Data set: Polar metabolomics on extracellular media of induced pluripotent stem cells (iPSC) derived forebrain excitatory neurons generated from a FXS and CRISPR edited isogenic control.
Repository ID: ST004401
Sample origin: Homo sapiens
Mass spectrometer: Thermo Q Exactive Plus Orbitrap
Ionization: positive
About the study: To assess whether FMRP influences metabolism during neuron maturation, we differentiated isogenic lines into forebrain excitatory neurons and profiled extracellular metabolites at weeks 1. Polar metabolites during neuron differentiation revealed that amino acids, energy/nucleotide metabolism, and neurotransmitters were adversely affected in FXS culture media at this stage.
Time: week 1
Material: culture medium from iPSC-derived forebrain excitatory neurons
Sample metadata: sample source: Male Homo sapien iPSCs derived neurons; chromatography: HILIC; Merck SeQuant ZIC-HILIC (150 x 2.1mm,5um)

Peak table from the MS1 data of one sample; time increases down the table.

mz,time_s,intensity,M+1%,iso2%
192.077,230,4.5e4,-,-
138.103,231,1.5e5,-,-
193.097,231,9.4e4,-,-
155.093,231,8.8e4,-,-
84.045,231,6.9e4,-,-
132.056,231,6.2e4,-,-
347.140,231,6.1e4,-,-
180.088,231,5.9e4,-,-
141.054,231,5.1e4,-,-
182.190,231,4.7e4,-,-
227.103,231,4.1e4,-,-
171.078,233,2.9e5,-,-
182.092,233,9.8e4,-,-
274.055,233,9.4e4,-,-
106.065,233,7.0e4,-,-
195.081,233,6.7e4,-,-
214.144,233,6.2e4,-,-
164.118,233,4.9e4,-,-
296.051,233,4.6e4,-,-
149.074,233,4.3e4,-,-
162.077,233,3.9e4,-,-
163.086,233,3.9e4,-,-
215.158,233,3.8e4,-,-
180.138,234,1.5e5,-,-
174.128,234,1.2e5,-,-
153.077,234,1.0e5,-,-
96.081,234,1.0e5,-,-
124.039,234,8.3e4,-,-
152.107,234,5.4e4,-,-
184.181,234,4.0e4,-,-
164.070,234,3.6e4,-,-
87.092,236,1.8e5,-,-
123.092,236,1.0e5,-,-
75.056,236,6.6e4,-,-
170.154,236,6.1e4,-,-
140.071,236,5.9e4,-,-
211.144,236,5.5e4,-,-
191.085,236,5.3e4,-,-
157.988,236,4.8e4,-,-
220.056,236,4.7e4,-,-
171.145,236,4.7e4,-,-
377.145,237,7.3e4,-,-
181.097,237,6.4e4,-,-
204.030,237,4.6e4,-,-
186.076,237,4.3e4,-,-
550.628,237,4.2e4,-,-
229.155,238,1.1e5,-,-
144.927,238,1.0e5,-,-
106.053,238,6.7e4,-,-
187.144,238,5.1e4,-,-
130.050,238,4.5e4,-,-
126.076,238,4.0e4,-,-
192.102,238,3.8e4,-,-
393.297,240,6.3e4,-,-
208.108,240,5.9e4,-,-
168.150,240,5.0e4,-,-
182.118,240,3.7e4,-,-
144.138,240,3.7e4,-,-
212.033,241,1.1e5,-,-
118.082,241,9.4e4,-,-
120.091,241,7.4e4,-,-
259.190,241,5.7e4,-,-
222.149,241,3.6e4,-,-
151.061,243,7.8e4,-,-
207.018,243,7.3e4,-,-
123.081,243,4.9e4,-,-
165.066,243,4.9e4,-,-
112.095,243,4.8e4,-,-
124.059,243,4.0e4,-,-
124.041,243,3.7e4,-,-
118.123,244,4.9e5,-,-
186.944,244,4.7e4,-,-
201.139,244,4.1e4,-,-
136.067,244,4.1e4,-,-
248.078,244,3.7e4,-,-
139.087,246,1.8e5,-,-
178.109,246,7.8e4,-,-
178.133,246,5.5e4,-,-
163.087,246,5.4e4,-,-
144.113,246,4.6e4,-,-
111.044,246,4.1e4,-,-
217.118,247,7.2e4,-,-
246.134,247,6.7e4,-,-
459.148,249,1.4e5,-,-
100.087,249,4.5e4,-,-
203.184,249,4.2e4,-,-
194.092,249,4.0e4,-,-
236.092,252,1.4e5,-,-
99.067,252,7.8e4,-,-
214.108,252,7.7e4,-,-
158.986,252,6.5e4,-,-
393.297,252,5.7e4,-,-
172.169,252,5.2e4,-,-
132.089,252,4.5e4,-,-
161.071,252,3.6e4,-,-
106.053,253,7.3e4,-,-
207.124,253,5.4e4,-,-
206.067,253,4.7e4,-,-
157.989,253,4.5e4,-,-
225.123,253,4.4e4,-,-
388.342,253,3.7e4,-,-
221.074,254,4.7e4,-,-
133.079,254,4.4e4,-,-
203.111,254,2.8e4,-,-
156.102,256,6.7e4,-,-
158.040,256,5.0e4,-,-
105.074,256,3.9e4,-,-
161.096,257,1.1e5,-,-
208.097,257,3.8e4,-,-
163.133,257,3.2e4,-,-
166.975,259,6.5e4,-,-
269.161,259,5.3e4,-,-
215.077,259,4.6e4,-,-
126.078,259,4.0e4,-,-
122.071,260,4.3e5,9,-
136.087,260,4.2e5,-,-
128.071,260,3.7e5,-,-
99.056,260,3.6e5,-,-
137.082,260,3.1e5,-,-
142.086,260,2.4e5,-,-
144.102,260,2.2e5,-,-
148.087,260,2.1e5,-,-
98.060,260,1.8e5,-,-
129.066,260,1.6e5,-,-
188.093,260,9.5e4,-,-
141.077,260,6.5e4,-,-
169.986,260,6.0e4,-,-
142.061,260,5.2e4,-,-
129.055,260,5.0e4,-,-
114.075,260,4.3e4,-,-
154.072,260,4.1e4,-,-
211.108,260,2.8e4,-,-
266.080,262,1.3e5,-,-
260.072,262,9.1e4,-,-
455.185,263,1.5e5,-,-
140.038,263,6.7e4,-,-
183.088,263,6.4e4,-,-
165.139,263,5.2e4,-,-
306.072,263,4.4e4,-,-
254.175,263,4.0e4,-,-
124.040,263,3.5e4,-,-
215.094,263,3.5e4,-,-
70.066,265,2.0e5,-,-
279.159,265,1.4e5,-,-
200.102,265,1.3e5,-,-
267.174,265,1.2e5,-,-
200.080,265,6.2e4,-,-
142.123,265,5.1e4,-,-
194.129,265,4.5e4,-,-
237.164,265,4.2e4,-,-
144.077,265,4.0e4,-,-
388.342,265,3.9e4,-,-
212.087,265,3.7e4,-,-
368.425,265,3.0e4,-,-
155.081,266,1.3e5,-,-
158.081,266,1.2e5,-,-
238.180,266,3.6e4,-,-
182.190,266,3.5e4,-,-
222.085,267,3.5e5,-,-
134.027,267,4.6e4,-,-
192.077,267,4.6e4,-,-
190.098,267,3.9e4,-,-
183.076,269,2.1e5,-,-
178.061,269,4.1e4,-,-
201.088,269,3.8e4,-,-
87.056,270,1.8e5,-,-
405.199,270,1.2e5,-,-
132.066,270,1.1e5,-,-
200.084,270,9.0e4,-,-
281.107,270,7.4e4,-,-
219.134,270,4.2e4,-,-
140.082,272,4.6e5,-,-
258.134,272,1.2e5,-,-
212.084,272,5.4e4,-,-
102.055,272,5.2e4,-,-
101.071,273,3.3e5,-,-
154.086,273,2.8e5,-,-
88.113,273,8.1e4,-,-
221.092,273,8.0e4,-,-
203.111,273,6.1e4,-,-
126.074,273,4.7e4,-,-
115.050,275,1.1e5,-,-
90.055,275,8.3e4,-,-
264.082,275,6.0e4,-,-
125.038,275,5.3e4,-,-
176.107,275,5.2e4,-,-
125.107,276,3.1e5,-,-
100.051,276,9.0e4,-,-
135.067,276,8.8e4,-,-
198.124,276,4.8e4,-,-
156.113,276,4.8e4,-,-
101.116,276,4.8e4,-,-
167.154,276,4.2e4,-,-
199.108,276,4.1e4,-,-
136.056,276,3.8e4,-,-
140.082,278,4.4e5,-,-
125.071,278,4.2e5,-,-
126.066,278,3.3e5,-,-
84.081,278,3.0e5,-,-
152.082,278,2.2e5,-,-
